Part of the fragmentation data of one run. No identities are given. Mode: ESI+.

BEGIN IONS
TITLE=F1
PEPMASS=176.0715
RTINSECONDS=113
115.0367 12
128.9192 10
133.9253 11
145.0201 9
154.0584 30
157.9926 4
159.9695 9
173.0334 14
176.0719 100
END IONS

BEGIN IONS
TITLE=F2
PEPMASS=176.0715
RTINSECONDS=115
87.0428 3
93.9566 8
97.9565 7
115.9800 8
117.0841 8
154.0611 20
156.9708 12
158.9681 12
176.0699 100
END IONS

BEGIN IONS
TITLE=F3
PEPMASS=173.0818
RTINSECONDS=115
110.0064 11
125.9862 14
131.0649 17
132.0042 19
173.0785 100
END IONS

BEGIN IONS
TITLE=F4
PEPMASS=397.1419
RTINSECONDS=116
145.0183 5
163.0281 3
189.0431 4
219.0597 3
243.0346 4
263.0828 15
281.0957 3
321.9007 3
337.0975 4
350.1309 3
351.1319 100
352.1387 10
364.8879 4
376.2406 3
END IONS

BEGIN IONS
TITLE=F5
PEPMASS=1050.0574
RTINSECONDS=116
129.0541 100
291.0874 13
303.0871 11
561.8474 11
677.9233 9
712.0730 25
789.9072 9
851.5200 17
853.8801 9
860.1111 10
911.1042 11
929.1340 9
1005.9555 8
1047.9465 8
END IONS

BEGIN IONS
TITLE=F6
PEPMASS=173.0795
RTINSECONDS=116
109.0986 9
142.9955 16
163.9649 12
173.0790 100
END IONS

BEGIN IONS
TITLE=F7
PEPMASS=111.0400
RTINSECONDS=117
88.0233 58
97.0272 100
END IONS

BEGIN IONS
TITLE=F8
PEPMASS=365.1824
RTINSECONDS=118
175.1444 12
211.8976 18
244.0977 4
251.9072 14
278.1544 8
303.1401 2
307.1738 9
319.0863 6
337.3792 18
347.3073 3
363.2506 11
365.1807 100
END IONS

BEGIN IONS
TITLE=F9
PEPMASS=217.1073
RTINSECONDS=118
134.0154 8
144.0874 8
144.1605 7
174.9281 5
189.0415 5
217.1053 100
END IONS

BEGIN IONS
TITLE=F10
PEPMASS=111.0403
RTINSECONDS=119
84.9917 37
90.9051 10
92.0086 11
96.0091 100
END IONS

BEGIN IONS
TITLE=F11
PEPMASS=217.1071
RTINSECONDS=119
131.0010 8
157.0812 9
174.9677 7
188.0090 11
198.9812 10
200.1206 1
217.1046 100
END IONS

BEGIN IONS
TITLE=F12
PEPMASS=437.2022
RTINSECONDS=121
89.0672 5
283.9040 6
309.3810 5
336.1523 4
343.1312 5
352.8559 4
365.2617 5
367.8771 6
368.8689 4
413.3242 6
419.8457 3
435.2696 5
435.3307 3
437.2008 100
END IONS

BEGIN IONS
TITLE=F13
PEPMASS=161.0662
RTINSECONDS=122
95.0251 3
100.9916 1
104.0294 2
113.0371 2
117.0393 4
126.0445 4
137.0076 2
139.0512 13
143.9981 4
145.0145 3
148.0574 8
149.0572 2
153.0542 2
161.0651 100
END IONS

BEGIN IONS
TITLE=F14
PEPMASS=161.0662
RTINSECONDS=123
89.0589 2
100.9917 2
109.0435 2
113.0372 2
118.9987 3
125.0451 2
126.0447 8
138.0125 2
139.0273 2
139.0509 29
143.9999 6
145.0152 3
148.0607 2
161.0659 100
END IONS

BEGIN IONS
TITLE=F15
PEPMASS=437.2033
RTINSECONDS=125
193.1018 5
207.0535 3
251.0812 3
271.1418 4
321.1203 11
337.1238 4
343.0984 3
350.8722 4
355.8296 3
376.4212 4
391.1424 3
401.2422 3
406.1687 5
437.1994 100
END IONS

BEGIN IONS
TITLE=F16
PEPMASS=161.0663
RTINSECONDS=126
95.0256 2
100.9904 1
112.9498 1
113.0343 2
117.0400 5
126.0480 2
135.0472 1
137.0111 2
138.9937 1
139.0536 20
143.9957 2
145.0177 2
148.0573 4
161.0647 100
END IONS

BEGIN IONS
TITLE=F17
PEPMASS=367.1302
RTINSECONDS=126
189.0439 4
191.0369 1
207.0538 2
211.0620 1
233.0694 10
251.0779 5
252.0816 2
259.0908 2
277.0970 18
295.1083 2
305.1195 1
321.1224 100
322.1263 10
367.1309 3
END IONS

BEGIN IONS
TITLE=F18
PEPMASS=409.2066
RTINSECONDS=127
133.0838 14
216.0615 10
240.1550 7
264.8802 16
281.9021 13
290.3257 7
293.8768 8
321.1204 21
341.9048 13
370.8800 9
388.9061 12
391.9814 7
400.8614 10
409.2061 100
END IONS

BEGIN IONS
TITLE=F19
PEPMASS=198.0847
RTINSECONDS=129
126.0382 6
154.0567 9
155.0205 3
156.9742 5
158.0037 2
163.0304 15
169.0440 5
174.9763 7
176.0699 33
176.2255 2
179.0252 4
179.1130 3
181.0409 6
198.0837 100
END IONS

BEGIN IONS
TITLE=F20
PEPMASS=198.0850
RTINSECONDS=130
81.0705 3
97.0624 5
130.0427 4
137.0944 2
174.9865 3
175.0301 3
176.0717 16
193.0390 3
198.0840 100
END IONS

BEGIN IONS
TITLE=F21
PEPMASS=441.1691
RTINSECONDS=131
219.0587 7
263.0757 6
281.0930 4
289.0930 5
307.1072 7
308.1053 5
351.1373 11
352.1318 5
353.1439 6
369.1454 5
395.1593 100
396.1638 19
397.1628 8
439.2126 4
END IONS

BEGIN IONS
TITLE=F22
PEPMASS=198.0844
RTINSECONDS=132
153.0479 3
154.0580 15
163.0271 5
167.0684 4
174.9725 3
175.0839 2
176.0715 17
178.9820 3
181.0811 1
192.9976 2
193.0328 3
198.0842 100
END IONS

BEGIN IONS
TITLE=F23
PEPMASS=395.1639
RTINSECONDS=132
176.9789 18
190.0490 26
205.0426 18
224.8956 18
225.0585 18
247.1409 18
290.9033 18
299.0920 22
341.1808 19
351.1324 14
352.1325 21
365.8568 15
393.1718 17
395.1674 100
END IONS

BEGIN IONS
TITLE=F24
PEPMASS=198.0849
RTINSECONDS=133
132.0441 5
137.0109 4
145.0524 13
147.0481 4
154.0546 4
156.9740 4
158.9698 5
161.1306 4
163.0264 3
167.0614 4
174.9886 9
176.0693 25
189.0410 6
198.0825 100
END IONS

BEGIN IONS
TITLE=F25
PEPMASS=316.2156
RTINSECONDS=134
95.1039 16
149.0570 35
193.1377 27
197.0820 16
230.9366 24
234.9596 22
271.7227 16
290.9175 18
293.9055 15
296.9206 16
299.0860 19
299.9069 17
314.2081 15
316.2159 100
END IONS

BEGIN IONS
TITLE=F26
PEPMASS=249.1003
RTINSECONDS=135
116.0291 45
117.0401 23
121.0218 25
142.0279 15
143.0368 29
147.0498 25
168.0597 26
189.0443 16
196.0659 25
207.0566 20
217.9887 24
223.1192 21
237.1427 18
249.0974 100
END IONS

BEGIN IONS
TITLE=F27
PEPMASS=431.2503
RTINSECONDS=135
89.0584 17
101.0591 21
131.0015 19
177.1169 19
181.0361 19
199.9478 17
207.1430 17
232.0547 16
346.0622 18
373.1551 23
390.1915 19
412.9126 20
414.8510 19
431.2472 100
END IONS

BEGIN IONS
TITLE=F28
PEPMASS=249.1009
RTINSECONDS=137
133.0869 19
160.0586 20
171.0807 17
183.0715 34
184.0604 16
195.1244 13
202.9946 12
204.0246 14
207.0548 25
225.0622 19
225.9363 15
229.9949 9
249.0984 100
END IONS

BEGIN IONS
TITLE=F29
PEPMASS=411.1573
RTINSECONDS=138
189.0412 4
207.0549 10
233.0692 7
251.0808 10
252.0840 2
259.0863 2
277.1008 10
278.1010 3
303.1191 2
321.1215 13
322.1267 3
365.1484 100
366.1538 12
367.1534 3
END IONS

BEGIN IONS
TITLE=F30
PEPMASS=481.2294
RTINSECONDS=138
189.0457 9
207.0565 8
233.0726 25
251.0827 11
321.1185 9
322.1390 8
365.1505 100
366.1573 21
367.1502 7
378.2062 8
379.9409 7
454.9672 7
479.1359 27
481.2291 33
END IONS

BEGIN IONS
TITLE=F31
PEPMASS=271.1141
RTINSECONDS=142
111.0442 4
115.0911 6
140.1134 6
141.1111 5
145.0171 6
153.0557 6
155.0472 6
167.0652 5
185.0815 5
189.0521 10
207.0547 15
216.9445 7
255.0924 8
271.1143 100
END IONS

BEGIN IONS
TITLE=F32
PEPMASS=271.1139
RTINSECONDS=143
103.0388 4
167.0525 6
196.0705 8
207.0530 4
218.0783 4
225.2409 5
231.0518 4
233.0860 6
245.1521 4
250.1071 4
251.0751 4
252.9633 5
255.0962 5
271.1142 100
END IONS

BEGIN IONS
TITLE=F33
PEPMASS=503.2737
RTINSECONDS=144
133.0892 10
153.0538 24
171.0642 14
195.1263 16
197.0809 18
215.0867 11
259.1170 28
299.9062 11
303.1495 100
304.1476 17
347.1796 25
390.8540 11
447.0961 11
460.8901 12
END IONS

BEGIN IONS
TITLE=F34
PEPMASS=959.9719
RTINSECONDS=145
199.0854 15
280.1314 13
507.4879 18
509.2316 15
590.3993 12
600.1612 13
612.7114 16
772.1983 15
779.8753 14
798.8206 26
885.3416 12
942.5731 16
958.0124 34
959.9680 100
END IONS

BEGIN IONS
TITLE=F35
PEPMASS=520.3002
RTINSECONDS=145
153.0545 17
215.0997 18
236.9683 19
239.1464 19
303.1446 43
347.1703 27
347.2066 17
434.5301 18
453.0011 17
487.8591 17
490.1952 22
498.3263 20
498.4990 45
507.4998 100
END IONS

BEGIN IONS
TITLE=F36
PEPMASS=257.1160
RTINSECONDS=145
167.0643 21
182.0732 15
189.0757 16
196.9055 15
204.0828 14
212.0902 11
219.0965 12
220.2226 14
235.1127 12
238.1457 12
239.1486 20
240.1531 15
253.2884 11
257.1157 100
END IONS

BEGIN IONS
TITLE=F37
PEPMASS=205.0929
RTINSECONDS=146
139.0516 3
145.0160 1
152.0576 1
161.0651 19
162.0689 1
163.0284 1
163.0641 1
174.0718 2
183.0790 34
184.0761 1
185.0754 1
189.0455 3
196.0892 2
205.0911 100
END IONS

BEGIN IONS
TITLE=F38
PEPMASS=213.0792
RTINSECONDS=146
86.0612 7
115.9675 16
138.0339 29
160.0466 10
160.9864 6
168.1323 7
169.0526 10
170.9836 10
175.9998 8
178.9975 7
179.0405 10
204.0749 7
205.0173 18
213.0807 100
END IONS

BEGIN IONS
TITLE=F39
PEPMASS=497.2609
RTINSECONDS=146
113.0745 14
233.0727 10
243.0030 16
307.0149 10
392.0018 9
409.1787 59
425.8067 11
435.8589 10
462.8351 9
468.3153 13
480.9151 14
481.3707 9
482.1839 13
497.2583 100
END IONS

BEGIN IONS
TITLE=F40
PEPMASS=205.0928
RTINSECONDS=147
139.0525 3
145.0193 1
148.0592 1
152.0596 1
160.0555 1
161.0646 15
162.0668 2
163.0256 1
174.0772 1
181.0422 1
183.0783 26
184.0820 1
189.0433 3
205.0910 100
END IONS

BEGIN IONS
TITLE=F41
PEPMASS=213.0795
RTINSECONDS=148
137.8580 20
138.0328 71
138.1329 13
147.0369 35
158.9724 37
178.9979 21
183.0873 47
191.0628 70
193.0321 34
194.9455 23
195.0601 15
195.1291 25
203.0295 41
205.0138 100
END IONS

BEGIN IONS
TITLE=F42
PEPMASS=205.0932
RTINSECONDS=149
139.0529 4
145.0192 3
148.0558 4
152.0581 2
161.0603 12
164.0420 1
167.1479 1
181.0390 3
183.0794 17
186.9641 3
188.0477 3
189.0366 3
193.0328 2
205.0908 100
END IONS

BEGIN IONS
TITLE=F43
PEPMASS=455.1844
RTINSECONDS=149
224.0724 26
233.0750 16
251.0766 21
278.1525 19
318.8735 20
321.1193 17
339.2233 15
347.1353 20
365.1668 25
367.1367 18
394.8452 15
409.1754 100
410.1895 35
453.2342 62
END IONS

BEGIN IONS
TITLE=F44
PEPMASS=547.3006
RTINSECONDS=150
109.0264 20
133.0882 34
153.0551 18
171.0680 15
185.0803 25
197.0788 22
259.1162 46
273.1291 14
285.1431 16
303.1455 75
347.1720 100
348.1780 30
391.1943 71
515.2879 15
END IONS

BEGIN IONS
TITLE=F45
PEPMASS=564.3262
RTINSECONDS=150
133.0859 22
153.0548 47
171.0648 19
197.0811 32
220.9026 15
259.1201 28
303.1425 48
312.3734 15
347.1732 100
348.1777 23
349.1888 18
391.1939 37
392.1980 26
515.2701 94
END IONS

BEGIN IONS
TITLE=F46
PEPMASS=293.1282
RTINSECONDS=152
84.9702 11
138.0442 13
145.0484 10
152.0566 12
160.0522 15
166.0606 11
181.0584 18
190.0669 9
207.0582 15
212.0765 9
224.0774 10
271.0707 12
277.1182 15
293.1252 100
END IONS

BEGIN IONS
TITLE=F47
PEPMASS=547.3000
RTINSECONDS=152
131.0758 8
133.0832 11
153.0544 15
198.0859 8
239.1508 10
241.1091 11
242.1101 12
259.1219 45
303.1426 21
347.1703 100
348.1733 19
365.1827 9
391.1945 30
488.8518 8
END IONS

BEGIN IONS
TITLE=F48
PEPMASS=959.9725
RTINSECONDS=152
314.8710 14
395.4810 14
421.1014 21
473.1346 13
489.9836 15
513.3160 14
570.2889 13
618.0945 16
620.8866 13
667.3350 19
781.2991 16
922.0674 16
932.0930 11
959.9650 100
END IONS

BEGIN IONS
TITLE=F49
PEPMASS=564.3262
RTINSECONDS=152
153.0554 51
173.0795 32
196.0758 35
241.1051 31
251.1590 31
266.9559 33
271.9239 28
303.1394 35
347.1720 100
391.2041 63
391.3506 27
435.2161 39
442.4956 29
564.3244 46
END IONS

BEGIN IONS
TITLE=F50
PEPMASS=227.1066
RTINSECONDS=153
126.0505 1
139.0529 2
145.0167 1
152.0536 1
160.0575 1
161.0647 5
183.0782 6
189.0454 3
205.0920 14
206.1153 1
207.0530 2
225.0665 1
227.1048 100
END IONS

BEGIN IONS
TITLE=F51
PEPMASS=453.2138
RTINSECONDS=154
233.0652 1
235.0870 1
251.9159 1
255.1027 1
344.8464 1
391.1112 1
435.8450 1
439.1874 1
451.2133 3
451.3425 1
453.2105 100
END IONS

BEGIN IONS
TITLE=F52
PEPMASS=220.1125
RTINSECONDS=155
107.0734 35
121.0351 38
123.0302 29
167.0512 18
172.0980 9
176.0463 43
176.0849 31
177.1101 21
185.0906 30
193.0643 100
197.1080 29
208.0351 18
218.1075 23
220.1161 33
END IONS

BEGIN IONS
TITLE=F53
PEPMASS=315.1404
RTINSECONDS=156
100.9896 3
140.0397 3
146.0192 3
152.0152 3
176.9074 3
185.0804 5
204.0967 3
211.0755 3
218.0852 4
233.0728 7
271.1101 4
286.9113 3
299.1291 3
315.1411 100
END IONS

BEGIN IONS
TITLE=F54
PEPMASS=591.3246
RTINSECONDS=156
133.0884 23
153.0524 29
215.0909 14
241.1062 24
259.1180 27
303.1446 36
347.1700 52
348.1779 27
391.1985 100
392.2013 23
435.2205 37
436.2262 27
559.2958 44
560.2987 17
END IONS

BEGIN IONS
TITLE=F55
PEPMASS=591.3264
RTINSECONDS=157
109.0303 18
133.0844 21
153.0549 10
215.0923 19
239.1523 13
241.1081 29
303.1456 30
347.1745 44
348.1756 12
391.1954 100
392.2007 17
435.2236 39
506.0581 10
559.2950 14
END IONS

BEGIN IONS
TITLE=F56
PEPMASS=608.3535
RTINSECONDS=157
100.0481 26
133.0847 32
153.0559 41
195.1200 22
215.0895 20
258.0823 24
347.1652 73
391.1994 100
392.2047 23
435.2262 37
445.0910 27
559.2885 57
560.3040 23
577.2364 20
END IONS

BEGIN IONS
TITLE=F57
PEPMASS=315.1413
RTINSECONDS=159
107.0468 100
149.0575 74
163.0360 96
173.0813 55
189.0413 72
193.0869 69
207.0589 80
244.1203 76
248.8867 59
259.0764 69
260.1045 83
278.8972 60
297.0411 56
313.1929 58
END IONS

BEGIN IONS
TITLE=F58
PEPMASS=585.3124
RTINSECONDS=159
200.1040 8
306.8461 9
332.0999 7
372.8636 9
389.3608 7
414.6739 8
416.9730 9
509.4403 9
523.2950 9
553.2659 8
557.0853 8
566.2823 10
567.8026 7
585.3091 100
END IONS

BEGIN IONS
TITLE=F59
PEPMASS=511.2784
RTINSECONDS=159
219.9272 21
230.0635 22
233.0676 23
237.1346 32
268.9724 26
301.1652 20
395.4833 19
423.5213 23
432.8135 19
463.8841 20
466.2397 24
507.4948 100
507.9994 44
511.2831 61
END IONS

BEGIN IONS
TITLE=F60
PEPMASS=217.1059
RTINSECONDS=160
84.9624 10
146.0827 6
192.9831 10
195.1053 9
198.1005 11
198.9610 6
217.1054 100
END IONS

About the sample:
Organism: Homo sapiens
Mass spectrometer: maXis
Preparation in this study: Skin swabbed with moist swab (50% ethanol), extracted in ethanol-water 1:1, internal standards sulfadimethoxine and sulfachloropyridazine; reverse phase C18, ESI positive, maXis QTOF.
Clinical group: healthy
Extract: ethanol-water 1:1
Method: C18 reverse phase, ESI positive, maXis
Material: facial skin swab
Study: Shiseido skin samples
